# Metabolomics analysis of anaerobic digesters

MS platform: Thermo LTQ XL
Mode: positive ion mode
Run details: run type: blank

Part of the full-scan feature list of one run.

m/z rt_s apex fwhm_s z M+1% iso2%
101.072 504 7.9e3 11 - - -
140.003 504 6.6e3 11 - - -
114.091 505 1.7e4 32 - - -
80.993 506 5.7e3 11 - - -
64.015 508 3.3e5 14 - - -
164.113 508 2.3e4 12 - - -
286.106 508 1.7e4 22 - - -
146.094 508 1.5e4 9 - - -
288.117 508 1.4e4 14 - - -
123.095 508 1.1e4 10 - - -
114.893 508 6.6e3 20 - - -
56.049 508 6.5e3 7 - - -
123.052 508 6.2e3 21 - - -
394.353 508 5.4e3 14 - - -
60.044 509 3.5e5 6 - - -
81.044 509 1.2e4 41 - - -
269.100 509 5.8e3 10 - - -
256.973 509 5.6e3 12 - - -
104.992 509 2.6e4 24 - - -
364.091 509 1.2e4 38 - - -
129.102 509 8.1e3 12 - - -
104.739 509 6.4e3 48 - - -
107.055 510 7.1e3 16 - - -
568.333 510 7.1e3 5 - - -
240.999 510 6.0e3 7 - - -
112.895 511 2.4e4 23 - - -
266.157 511 1.6e4 64 - - -
165.109 512 4.1e4 8 - - -
309.098 513 7.8e3 24 - - -
141.005 514 8.7e3 64 - - -
194.577 514 6.3e3 29 - - -
170.146 515 7.3e3 27 - - -
60.057 517 1.4e4 10 - - -
80.993 517 6.2e3 6 - - -
153.090 518 6.0e4 57 - - -
139.991 518 5.5e3 6 - - -
455.347 518 2.0e4 55 - - -
178.125 518 1.4e4 16 - - -
109.076 519 8.2e3 7 - - -
73.076 519 6.9e3 14 - - -
321.131 520 6.1e3 9 - - -
117.113 521 1.4e5 43 - - -
503.334 521 5.8e3 8 - - -
104.107 522 9.1e3 7 - - -
300.131 522 5.6e3 35 - - -
268.098 523 1.8e4 5 - - -
268.102 523 1.3e4 40 - - -
60.057 523 1.2e4 4 - - -
482.405 523 6.6e3 7 - - -
120.966 524 6.5e4 12 - - -
59.053 524 1.3e4 27 - - -
151.096 524 5.7e3 5 - - -
60.044 525 3.2e5 11 - - -
268.097 525 2.4e4 17 - - -
164.106 525 1.8e4 14 - - -
59.066 525 1.2e4 14 - - -
326.066 525 1.2e4 18 - - -
56.049 525 8.5e3 7 - - -
155.087 526 2.1e4 29 - - -
286.107 526 1.7e4 13 - - -
391.284 526 8.8e3 15 - - -
503.376 526 8.1e3 30 - - -
499.373 527 1.1e4 25 - - -
164.171 527 5.3e3 5 - - -
98.975 528 1.6e4 8 - - -
325.072 528 1.3e4 13 - - -
83.060 528 1.0e4 7 - - -
65.019 528 5.4e3 10 - - -
286.120 528 1.8e4 55 - - -
269.101 528 5.4e3 13 - - -
123.089 529 8.5e3 10 - - -
64.015 530 4.0e5 4 - - -
136.940 530 1.3e5 20 - - -
165.109 530 6.4e4 17 - - -
107.055 530 6.6e3 34 - - -
95.024 530 6.4e3 12 - - -
129.102 531 9.4e3 24 - - -
104.106 531 7.1e3 10 - - -
524.305 532 7.9e3 37 - - -
286.099 532 6.1e3 14 - - -
139.990 533 1.0e4 13 - - -
64.015 534 4.0e5 6 - - -
164.107 534 3.9e4 7 - - -
124.095 534 2.0e4 8 - - -
114.091 534 1.2e4 23 - - -
81.044 534 9.4e3 15 - - -
217.105 535 5.6e3 11 - - -
64.015 536 3.9e5 3 - - -
181.028 536 2.0e5 78 - - -
59.066 536 1.0e4 6 - - -
274.274 536 9.4e3 7 - - -
365.157 536 6.5e3 17 - - -
144.981 536 6.1e3 9 - - -
346.051 536 5.4e3 9 - - -
98.975 537 1.2e4 9 - - -
310.092 537 7.3e3 16 - - -
286.107 537 1.7e4 7 - - -
309.098 537 9.1e3 17 - - -
158.985 537 7.9e3 58 - - -
171.132 537 6.7e3 4 - - -
140.002 538 2.9e5 11 - - -
81.988 538 2.9e4 29 - - -
136.940 540 2.4e5 8 - - -
164.106 540 1.5e4 15 - - -
66.149 540 9.0e3 148 - - -
325.072 541 2.5e4 14 - - -
411.321 541 9.3e3 30 - - -
77.071 541 8.4e3 33 - - -
568.332 541 7.5e3 21 - - -
268.103 542 1.4e4 24 - - -
499.373 542 9.5e3 34 - - -
60.044 543 3.4e5 16 - - -
182.032 543 1.1e4 26 - - -
213.934 543 9.6e3 45 - - -
181.032 543 7.1e3 5 - - -
199.180 543 6.1e3 12 - - -
56.049 543 5.8e3 9 - - -
267.172 543 5.6e3 8 - - -
391.284 544 7.8e3 18 - - -
200.026 545 8.7e3 7 - - -
286.106 546 1.9e4 6 - - -
114.893 546 1.2e4 17 - - -
183.047 547 6.8e3 20 - - -
114.091 548 1.0e4 35 - - -
81.044 548 9.0e3 26 - - -
200.019 548 8.2e3 14 - - -
346.051 548 6.3e3 7 - - -
163.968 548 5.8e3 10 - - -
399.999 548 5.6e3 6 - - -
60.044 550 3.8e5 7 - - -
507.328 550 1.3e4 8 - - -
360.959 550 9.5e3 14 - - -
199.180 550 8.8e3 17 - - -
181.032 550 7.3e3 7 - - -
206.046 551 1.3e4 22 - - -
306.264 551 1.1e4 40 - - -
286.129 551 7.5e3 14 - - -
170.146 551 6.7e3 19 - - -
297.991 552 2.3e4 49 - - -
60.057 552 1.8e4 12 - - -
193.144 552 9.4e3 15 - - -
243.287 552 8.3e3 27 - - -
139.991 552 7.6e3 19 - - -
269.100 552 7.4e3 18 - - -
207.159 552 6.6e3 7 - - -
158.984 553 9.3e3 20 - - -
285.974 553 6.9e3 21 - - -
98.975 554 1.4e4 22 - - -
59.063 554 7.4e3 9 - - -
117.113 555 1.3e5 12 - - -
59.047 555 1.3e4 38 - - -
198.950 555 1.2e4 39 - - -
289.113 555 1.0e4 28 - - -
370.295 555 8.1e3 8 - - -
202.019 555 6.1e3 12 - - -
184.045 555 5.4e3 18 - - -
325.072 556 3.1e4 9 - - -
105.042 556 1.4e4 28 - - -
208.044 556 6.7e3 12 - - -
95.024 556 6.0e3 5 - - -
326.067 556 2.9e4 22 - - -
104.107 556 1.4e4 6 - - -
197.955 556 7.6e3 14 - - -
181.033 556 5.3e3 11 - - -
179.035 557 1.6e4 26 - - -
319.135 557 7.0e3 7 - - -
94.929 557 6.5e3 5 - - -
170.128 558 7.6e4 15 - - -
164.116 558 9.3e3 10 - - -
111.092 558 5.2e3 8 - - -
165.109 559 5.4e4 5 - - -
335.111 559 5.5e3 10 - - -
286.101 560 9.3e3 18 - - -
503.334 560 7.6e3 16 - - -
268.097 561 2.4e4 6 - - -
220.021 561 7.5e3 14 - - -
140.001 562 2.7e5 18 - - -
164.107 562 3.2e4 5 - - -
177.142 562 7.8e3 17 - - -
200.027 562 7.1e3 6 - - -
277.105 562 5.5e3 5 - - -
118.086 563 1.5e5 31 - - -
88.075 563 7.6e4 34 - - -
112.895 563 3.4e4 48 - - -
286.106 563 2.7e4 15 - - -
98.919 563 7.0e3 29 - - -
325.072 564 4.8e4 13 - - -
80.993 564 1.6e4 9 - - -
267.172 564 9.6e3 11 - - -
284.085 564 9.4e3 8 - - -
73.076 564 7.9e3 11 - - -
74.096 565 1.3e5 29 - - -
212.086 565 1.7e4 22 - - -
391.284 565 1.1e4 35 - - -
655.381 565 9.6e3 12 - - -
64.016 565 9.1e3 10 - - -
590.426 565 7.7e3 7 - - -
202.019 565 7.6e3 6 - - -
194.584 565 6.5e3 12 - - -
256.964 566 1.7e4 20 - - -
376.932 566 8.1e3 16 - - -
171.132 566 7.4e3 13 - - -
196.952 568 1.5e5 75 - - -
158.996 568 8.9e4 74 - - -
164.107 568 4.1e4 12 - - -
254.157 568 8.2e3 31 - - -
330.078 568 7.0e3 6 - - -
294.929 569 3.1e4 60 - - -
104.107 569 1.9e4 42 - - -
362.026 569 1.2e4 28 - - -
370.295 569 9.1e3 8 - - -
60.349 569 8.5e3 96 - - -
137.943 569 8.5e3 10 - - -
242.087 569 5.4e3 5 - - -
288.120 570 1.5e4 5 - - -
289.113 570 1.1e4 30 - - -
200.018 570 1.1e4 24 - - -
286.106 571 2.6e4 18 - - -
218.943 571 2.4e4 22 - - -
316.985 571 2.2e4 40 - - -
202.969 571 1.8e4 27 - - -
286.097 571 1.0e4 16 - - -
449.216 571 9.4e3 11 - - -
193.144 571 8.9e3 7 - - -
321.130 571 6.9e3 14 - - -
286.254 571 5.9e3 10 - - -
60.044 572 3.5e5 9 - - -
325.073 572 6.0e4 19 - - -
158.986 572 1.8e4 4 - - -
219.017 573 1.1e5 81 - - -
104.992 573 5.2e4 7 - - -
81.044 573 9.8e3 6 - - -
165.109 574 8.8e4 15 1 9 -
354.941 574 2.0e4 22 - - -
79.991 574 1.4e4 10 - - -
183.047 574 8.0e3 9 - - -
277.105 574 7.6e3 20 - - -
326.067 575 3.8e4 15 - - -
164.080 575 7.9e3 21 - - -
120.966 576 2.9e5 44 - - -
65.019 576 1.4e4 20 - - -
241.049 576 1.3e4 65 - - -
177.142 576 1.1e4 9 - - -
422.037 576 8.3e3 7 - - -
220.021 576 6.7e3 17 - - -
278.955 577 4.2e4 81 - - -
112.895 577 3.4e4 21 - - -
146.094 577 1.2e4 14 - - -
200.026 577 1.2e4 8 - - -
200.019 577 9.7e3 22 - - -
164.119 577 9.5e3 8 - - -
406.073 577 7.6e3 19 - - -
144.982 577 6.0e3 12 - - -
60.044 578 3.7e5 8 1 1 -
286.120 578 3.7e4 15 - - -
164.106 578 3.2e4 13 - - -
165.109 579 1.1e5 5 - - -
192.141 579 8.9e4 125 - - -
212.087 579 1.6e4 7 - - -
382.029 579 1.4e4 8 - - -
286.128 579 1.2e4 17 - - -
146.099 579 1.0e4 7 - - -
164.140 579 7.0e3 21 - - -
172.152 579 6.0e3 13 - - -
60.044 580 3.6e5 8 1 1 -
309.098 580 2.0e4 26 - - -
114.892 581 1.1e4 39 - - -
480.280 581 7.2e3 25 - - -
114.091 582 1.5e4 21 - - -
311.096 582 6.6e3 20 - - -
81.988 582 5.7e4 44 - - -
338.968 582 1.9e4 36 - - -
568.333 582 1.3e4 19 - - -
81.044 582 8.3e3 14 - - -
201.026 583 4.5e4 75 - - -
178.125 583 3.9e4 41 - - -
458.636 583 1.1e4 8 - - -
324.060 583 8.9e3 15 - - -
256.973 584 3.5e4 53 - - -
289.113 584 1.4e4 22 - - -
237.979 584 1.4e4 40 - - -
411.322 584 8.0e3 9 - - -
204.016 585 1.5e4 43 - - -
193.142 585 6.9e3 8 - - -
326.068 586 4.0e4 11 - - -
105.042 586 2.9e4 8 - - -
254.157 586 8.2e3 17 - - -
324.063 587 1.7e4 15 - - -
306.264 587 1.4e4 6 - - -
77.071 587 1.1e4 27 - - -
151.096 587 1.0e4 12 - - -
200.027 587 9.4e3 12 - - -
194.588 587 8.6e3 15 - - -
166.114 587 7.4e3 6 - - -
305.087 587 6.4e3 11 - - -
96.921 588 2.0e4 56 - - -
122.964 588 1.2e4 64 - - -
120.966 590 2.6e5 18 - - -
74.096 590 1.1e5 60 - - -
286.106 590 3.3e4 37 - - -
150.094 590 9.8e3 63 - - -
284.085 590 7.2e3 5 - - -
202.019 590 6.9e3 15 - - -
330.078 590 6.4e3 9 - - -
176.139 591 3.4e5 21 1 5 -
400.000 591 6.3e3 17 - - -
104.992 591 7.9e4 38 - - -
326.067 591 5.1e4 8 - - -
286.100 592 1.3e4 34 - - -
77.071 592 1.2e4 59 - - -
98.975 592 1.1e4 8 - - -
213.934 592 9.4e3 14 - - -
571.221 592 7.4e3 10 - - -
165.109 593 1.1e5 8 1 10 -
553.207 593 9.1e3 9 - - -
112.895 594 3.5e4 8 - - -
309.098 594 3.3e4 18 - - -
370.295 594 1.0e4 42 - - -
286.137 594 7.7e3 8 - - -
194.593 594 6.0e3 15 - - -
288.117 595 2.3e4 38 - - -
79.988 595 1.9e4 14 - - -
180.987 595 1.1e4 13 - - -
200.018 595 8.5e3 21 - - -
243.287 595 8.3e3 19 - - -
218.943 596 2.4e4 38 - - -
435.250 596 1.6e4 8 - - -
480.279 596 1.0e4 5 - - -
98.919 596 1.0e4 18 - - -
164.118 596 8.9e3 8 - - -
200.027 596 8.6e3 17 - - -
165.013 596 8.5e3 14 - - -
78.955 596 8.5e3 9 - - -
184.045 596 8.3e3 7 - - -
376.932 596 7.8e3 8 - - -
139.990 596 6.2e3 5 - - -
286.120 597 3.7e4 24 - - -
286.107 597 3.4e4 14 - - -
286.129 597 1.3e4 16 - - -
422.038 597 7.2e3 6 - - -
165.109 598 1.3e5 6 - - -
362.026 598 1.3e4 13 - - -
199.180 598 1.1e4 11 - - -
341.024 598 1.1e4 4 - - -
183.047 598 1.0e4 13 - - -
66.149 598 9.1e3 25 - - -
60.044 599 3.6e5 4 - - -
164.113 599 4.6e4 14 - - -
105.042 599 2.4e4 23 - - -
269.100 599 9.7e3 22 - - -
303.068 599 6.3e4 8 - - -
268.097 599 3.0e4 14 - - -
324.062 599 1.5e4 26 - - -
274.274 599 1.3e4 21 - - -
463.306 599 9.9e3 5 - - -
320.094 600 1.8e4 13 - - -
321.130 600 1.1e4 10 - - -
242.087 600 9.9e3 29 - - -
286.084 600 8.4e3 7 - - -
207.159 600 7.9e3 12 - - -
402.047 600 6.4e3 7 - - -
594.204 600 6.1e3 8 - - -
524.305 601 1.1e4 51 - - -
345.170 602 1.8e4 54 - - -
158.985 602 8.5e3 4 - - -
305.087 603 1.4e4 28 - - -
324.077 603 1.1e4 23 - - -
330.078 603 7.9e3 12 - - -
217.105 603 7.6e3 8 - - -
140.001 604 1.8e5 17 - - -
193.144 605 8.5e3 8 - - -
61.047 605 7.1e3 5 - - -
120.966 606 2.6e5 4 - - -
164.106 606 3.5e4 4 - - -
268.097 606 3.2e4 18 - - -
263.178 606 3.1e4 17 - - -
289.113 606 1.7e4 16 - - -
324.079 606 9.1e3 8 - - -
568.333 606 8.7e3 4 - - -
114.102 606 7.3e3 14 - - -
88.075 607 9.1e4 80 - - -
458.636 607 1.1e4 21 - - -
391.284 607 1.1e4 18 - - -
83.060 607 8.2e3 14 - - -
268.103 607 3.0e4 23 - - -
281.189 607 2.3e4 17 - - -
158.985 607 1.0e4 17 - - -
151.096 607 9.4e3 16 - - -
140.068 607 6.0e3 4 - - -
286.130 608 1.5e4 7 - - -
114.893 608 1.2e4 7 - - -
60.057 608 9.3e3 6 - - -
60.045 608 8.5e3 6 - - -
165.109 609 1.2e5 15 - - -
156.042 609 1.4e4 24 - - -
234.917 611 1.4e4 13 - - -
311.096 611 9.8e3 9 - - -
141.005 611 9.3e3 8 - - -
56.049 611 7.6e3 12 - - -
590.426 611 7.3e3 12 - - -
